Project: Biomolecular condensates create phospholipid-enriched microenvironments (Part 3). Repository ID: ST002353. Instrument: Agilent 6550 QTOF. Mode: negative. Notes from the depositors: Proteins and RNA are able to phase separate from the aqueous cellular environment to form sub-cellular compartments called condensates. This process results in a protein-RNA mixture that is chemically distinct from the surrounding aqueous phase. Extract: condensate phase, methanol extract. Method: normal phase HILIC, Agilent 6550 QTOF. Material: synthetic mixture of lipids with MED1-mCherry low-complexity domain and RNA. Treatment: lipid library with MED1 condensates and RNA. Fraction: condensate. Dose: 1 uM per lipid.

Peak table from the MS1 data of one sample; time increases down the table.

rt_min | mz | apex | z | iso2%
10.39 | 392.010 | 3.1e4 | - | -
10.41 | 117.019 | 3.7e4 | - | -
10.90 | 622.124 | 3.5e4 | - | -
11.03 | 264.907 | 2.2e4 | - | -
11.05 | 174.953 | 3.8e4 | - | -
11.05 | 322.877 | 3.6e4 | - | -
11.05 | 318.884 | 3.2e4 | - | -
11.05 | 260.914 | 1.9e4 | - | -
11.05 | 190.965 | 1.9e4 | - | -
11.05 | 382.843 | 1.8e4 | - | -
11.07 | 96.976 | 3.5e4 | - | -
11.08 | 242.904 | 3.6e4 | - | -
11.08 | 185.057 | 2.9e4 | - | -
11.08 | 244.954 | 1.8e4 | - | -
11.08 | 791.219 | 1.7e4 | - | -
11.08 | 426.850 | 1.5e4 | - | -
11.10 | 564.794 | 1.9e4 | - | -
11.10 | 234.921 | 1.6e4 | - | -
11.10 | 310.174 | 1.5e4 | - | -
11.13 | 424.854 | 2.1e4 | - | -
11.13 | 182.938 | 1.8e4 | - | -
11.15 | 482.825 | 2.8e4 | - | -
11.15 | 181.940 | 1.9e4 | - | -
11.17 | 169.018 | 1.5e4 | - | -
11.18 | 226.944 | 1.5e4 | - | -
11.20 | 156.998 | 3.1e4 | - | -
11.20 | 480.829 | 2.2e4 | - | -
11.20 | 1034.991 | 1.8e4 | - | -
11.20 | 484.821 | 1.7e4 | - | -
11.22 | 285.914 | 2.3e4 | - | -
11.22 | 188.976 | 1.7e4 | - | -
11.25 | 175.073 | 3.0e4 | - | -
11.25 | 344.882 | 2.6e4 | - | -
11.27 | 283.918 | 2.3e4 | - | -
11.27 | 224.948 | 2.0e4 | - | -
11.27 | 68.996 | 1.8e4 | - | -
11.28 | 342.886 | 3.4e4 | - | -
11.28 | 282.919 | 3.1e4 | - | -
11.30 | 442.221 | 1.9e4 | - | -
11.31 | 61.988 | 2.5e4 | - | -
11.31 | 323.186 | 1.9e4 | - | -
11.35 | 99.009 | 2.0e4 | - | -
11.37 | 144.990 | 2.5e4 | - | -
11.38 | 185.082 | 2.2e4 | - | -
11.43 | 234.158 | 2.1e4 | - | -
11.46 | 417.064 | 2.2e4 | - | -
11.50 | 561.032 | 2.3e4 | - | -
11.65 | 130.944 | 2.5e4 | - | -
11.66 | 142.980 | 3.7e4 | - | -
11.76 | 428.169 | 2.9e4 | - | -
11.78 | 203.946 | 3.3e4 | - | -
11.85 | 289.488 | 2.3e4 | - | -
11.86 | 200.950 | 2.9e4 | - | -
11.86 | 392.011 | 2.3e4 | - | -
12.09 | 242.986 | 3.3e4 | - | -
12.16 | 174.953 | 2.4e4 | - | -
12.21 | 352.052 | 2.4e4 | - | -
12.24 | 392.011 | 2.4e4 | - | -
12.31 | 193.087 | 2.8e4 | - | -
12.44 | 289.424 | 2.7e4 | - | -
12.52 | 343.995 | 2.3e4 | - | -
13.02 | 261.073 | 2.5e4 | - | -
13.27 | 310.174 | 2.5e4 | - | -
13.28 | 352.052 | 2.8e4 | - | -
13.70 | 261.073 | 2.4e4 | - | -
14.01 | 242.986 | 2.6e4 | - | -
14.29 | 193.087 | 2.7e4 | - | -
14.38 | 289.538 | 2.4e4 | - | -
14.41 | 352.052 | 2.3e4 | - | -
14.43 | 261.073 | 2.3e4 | - | -
14.46 | 340.001 | 3.3e4 | - | -
14.72 | 258.921 | 2.3e4 | - | -
15.22 | 491.045 | 3.5e4 | - | -
15.24 | 117.019 | 2.7e4 | - | -
15.29 | 487.050 | 2.3e4 | - | -
15.47 | 242.986 | 2.5e4 | - | -
15.78 | 487.050 | 2.6e4 | - | -
16.00 | 288.950 | 3.4e4 | - | -
16.08 | 242.986 | 2.3e4 | - | -
16.13 | 316.044 | 3.1e4 | - | -
16.36 | 487.050 | 2.5e4 | - | -
16.38 | 373.009 | 2.9e4 | - | -
16.51 | 484.880 | 2.4e4 | - | -
16.66 | 487.049 | 2.5e4 | - | -
16.79 | 272.937 | 2.7e4 | - | -
17.02 | 123.043 | 2.6e4 | - | -
17.14 | 261.073 | 2.3e4 | - | -
17.40 | 304.115 | 9.0e3 | - | -
17.42 | 405.159 | 2.6e4 | 1 | -
17.42 | 272.088 | 7.4e3 | - | -
17.42 | 170.990 | 6.6e3 | - | -
17.44 | 316.044 | 2.6e4 | - | -
17.44 | 461.964 | 2.3e4 | - | -
17.45 | 170.083 | 1.3e4 | - | -
17.45 | 389.165 | 5.9e3 | - | -
17.47 | 127.077 | 2.8e4 | - | -
17.47 | 340.001 | 2.0e4 | - | -
17.47 | 453.998 | 1.9e4 | - | -
17.47 | 260.919 | 4.9e3 | - | -
17.48 | 419.174 | 1.1e4 | - | -
